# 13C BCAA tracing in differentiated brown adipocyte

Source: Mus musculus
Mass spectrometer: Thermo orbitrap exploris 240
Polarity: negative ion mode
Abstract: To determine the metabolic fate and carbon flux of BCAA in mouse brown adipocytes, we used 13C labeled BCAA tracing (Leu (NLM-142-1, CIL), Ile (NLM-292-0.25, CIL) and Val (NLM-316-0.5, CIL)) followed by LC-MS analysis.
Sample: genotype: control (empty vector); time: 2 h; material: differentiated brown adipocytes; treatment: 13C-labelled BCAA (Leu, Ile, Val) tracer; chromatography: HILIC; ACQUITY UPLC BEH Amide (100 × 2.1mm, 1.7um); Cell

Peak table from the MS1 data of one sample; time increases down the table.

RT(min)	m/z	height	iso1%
8.80	121.0885	2.1e5	-
8.81	319.0636	1.0e6	4
8.81	112.9856	8.4e5	-
8.81	278.0006	6.0e5	-
8.81	227.1014	4.1e5	11
8.81	309.1047	1.3e5	-
8.81	146.9660	1.2e5	-
8.81	397.0405	8.8e4	-
8.81	313.1860	8.7e4	-
8.81	320.0625	8.1e4	25
8.81	265.0571	8.0e4	-
8.81	287.1100	7.1e4	-
8.81	320.0477	7.0e4	-
8.83	196.9943	4.7e5	-
8.83	161.0455	2.5e5	-
8.84	355.9774	1.4e5	-
8.85	154.9474	6.5e5	-
8.85	73.0295	2.7e5	-
8.87	179.0381	2.3e5	-
8.89	217.0031	5.0e5	-
8.89	96.9696	2.7e5	-
8.91	116.9286	6.2e5	-
8.92	304.1880	9.5e4	-
8.94	154.9474	6.4e5	-
8.94	195.9058	6.3e5	-
8.94	101.0244	3.3e5	-
8.94	323.1462	1.1e5	-
8.96	196.9943	4.5e5	-
8.98	116.9286	6.2e5	-
8.99	179.0381	2.1e5	-
9.00	188.9516	7.7e4	-
9.02	247.9900	2.0e5	-
9.03	119.0350	3.9e5	-
9.03	161.0455	2.3e5	-
9.05	192.9553	6.9e4	-
9.06	195.9058	6.2e5	-
9.06	166.9837	3.4e5	-
9.06	101.0244	2.8e5	-
9.11	154.9474	6.8e5	-
9.11	101.0244	3.1e5	-
9.13	119.0350	3.9e5	-
9.13	365.0312	7.8e4	-
9.16	166.9837	3.6e5	-
9.17	154.9474	6.7e5	-
9.17	173.9575	5.5e5	-
9.20	101.0244	2.6e5	-
9.22	112.9856	8.9e5	-
9.22	179.0381	2.0e5	-
9.22	202.0827	1.3e5	21
9.22	172.9610	1.2e5	-
9.25	195.9058	6.5e5	-
9.25	119.0350	3.9e5	-
9.27	236.9531	4.1e5	-
9.27	283.0287	1.4e5	-
9.31	154.9474	7.0e5	-
9.35	112.9856	8.6e5	-
9.35	196.9943	4.7e5	-
9.35	90.0277	1.1e5	-
9.37	161.0455	2.2e5	-
9.37	179.0381	2.1e5	-
9.43	101.0244	2.7e5	-
9.43	381.0090	1.0e5	-
9.43	246.9812	9.6e4	-
9.44	191.0198	4.9e5	-
9.46	166.9837	4.1e5	-
9.46	179.0381	2.2e5	-
9.47	257.0156	6.9e4	-
9.48	173.9575	6.0e5	-
9.48	80.9168	8.1e4	-
9.51	192.9114	2.2e5	-
9.53	195.9058	7.0e5	-
9.53	210.9316	4.2e5	-
9.53	250.9816	1.2e5	-
9.53	263.0126	8.1e4	-
9.57	173.9574	6.1e5	-
9.57	223.0200	2.4e5	-
9.57	305.0233	1.3e5	12
9.58	154.9474	7.7e5	-
9.59	133.0143	8.3e5	-
9.59	184.0285	8.7e4	-
9.61	112.9856	9.5e5	-
9.62	174.9547	4.8e5	-
9.62	119.0350	4.3e5	6
9.62	73.0295	2.6e5	-
9.62	350.8600	2.2e5	28
9.62	196.9028	1.2e5	-
9.63	161.0455	2.2e5	-
9.63	171.1027	7.9e4	-
9.65	101.0244	2.6e5	-
9.66	364.8888	9.7e4	25
9.68	173.9574	6.5e5	-
9.68	233.9243	1.9e5	-
9.69	314.9308	2.7e5	18
9.70	292.8916	2.3e5	-
9.72	155.9470	8.7e4	-
9.72	325.9675	7.8e4	-
9.72	103.0401	7.7e4	-
9.73	174.9621	1.0e5	-
9.73	174.9924	1.0e5	-
9.73	234.9759	1.0e5	-
9.74	112.9856	9.5e5	-
9.74	101.0244	2.7e5	-
9.76	244.9611	9.3e4	-
9.77	154.9474	8.0e5	-
9.77	116.9286	5.3e5	-
9.79	166.9837	3.9e5	-
9.79	391.9079	3.1e5	-
9.79	179.0381	2.4e5	-
9.79	683.2678	1.6e5	34
9.79	295.9205	1.1e5	-
9.80	217.0030	5.8e5	-
9.81	227.0050	2.5e5	-
9.81	299.0063	2.0e5	11
9.83	237.9502	1.5e5	-
9.85	173.9575	6.8e5	-
9.85	75.0087	2.3e5	-
9.85	292.9460	2.0e5	-
9.85	287.9117	7.9e4	-
9.87	233.9787	1.3e5	-
9.87	234.9215	1.3e5	-
9.88	154.9474	8.3e5	-
9.88	315.9280	1.8e5	-
9.88	336.9644	9.2e4	-
9.88	114.9363	8.7e4	-
9.88	392.9074	7.4e4	-
9.89	126.9051	2.0e5	-
9.91	256.9613	9.7e4	-
9.91	123.9021	8.4e4	-
9.91	330.8616	7.5e4	-
9.92	310.9022	5.4e5	-
9.92	286.9121	4.8e5	-
9.92	311.9018	1.1e5	-
9.92	304.9281	7.8e4	-
9.94	119.0350	4.4e5	-
9.94	288.9091	1.8e5	-
9.94	370.8684	1.1e5	-
9.94	332.8596	7.8e4	16
9.94	312.8991	7.2e4	-
9.95	210.9316	6.3e5	-
9.95	209.9342	1.6e5	15
9.96	191.0198	6.3e5	-
9.96	235.1816	2.8e5	15
9.96	254.8820	2.1e5	-
9.98	252.8842	2.5e5	-
9.99	119.0350	4.1e5	-
9.99	254.9612	2.5e5	-
9.99	96.9601	1.0e5	-
10.00	135.9451	4.9e5	-
10.00	252.9243	1.7e5	-
10.00	234.9138	7.7e4	-
10.02	394.9740	2.5e5	11
10.02	414.8755	2.4e5	31
10.02	474.8425	2.3e5	31
10.02	396.8648	1.3e5	35
10.02	348.9342	1.1e5	26
10.02	154.9751	7.4e4	-
10.02	164.9514	7.3e4	-
10.03	162.9559	1.9e5	-
10.05	340.9236	2.1e5	-
10.05	184.9379	1.5e5	-
10.07	179.0381	2.8e5	-
10.10	119.0350	3.3e5	-
10.10	418.9012	2.4e5	-
10.10	181.0094	1.2e5	-
10.11	94.9806	4.7e5	-
10.13	336.8987	1.0e6	-
10.17	112.9857	7.3e5	-
10.17	335.9023	2.7e5	-
10.17	337.8983	2.4e5	-
10.17	338.8948	1.6e5	17
10.17	360.9343	1.1e5	-
10.25	94.9806	9.7e5	-
10.28	417.9047	7.6e4	-
10.30	275.9354	1.8e5	-
10.31	258.9211	3.3e5	-
10.32	440.8721	1.4e5	34
10.34	276.9317	6.4e5	-
10.34	277.9314	1.1e5	-
10.35	343.8981	1.2e5	17
10.35	404.9413	8.2e4	-
10.38	379.9086	1.2e5	-
10.39	380.9049	2.3e5	27
10.41	241.0014	1.2e5	-
10.46	279.9606	1.1e5	-
10.48	339.9267	8.7e5	-
10.48	146.9660	7.7e5	-
10.48	91.0401	5.4e5	4
10.48	303.9971	3.6e5	-
10.48	338.9304	2.4e5	-
10.48	383.9338	1.8e5	20
10.48	198.9544	1.6e5	-
10.48	303.0007	9.3e4	-
10.48	341.9236	8.7e4	-
10.48	382.9375	8.2e4	-
10.48	381.9739	7.2e4	-
10.49	356.9410	3.0e5	-
10.49	330.9191	1.6e5	29
10.49	407.9703	7.0e4	-
10.51	71.0138	7.6e4	-
10.52	300.9681	4.1e5	-
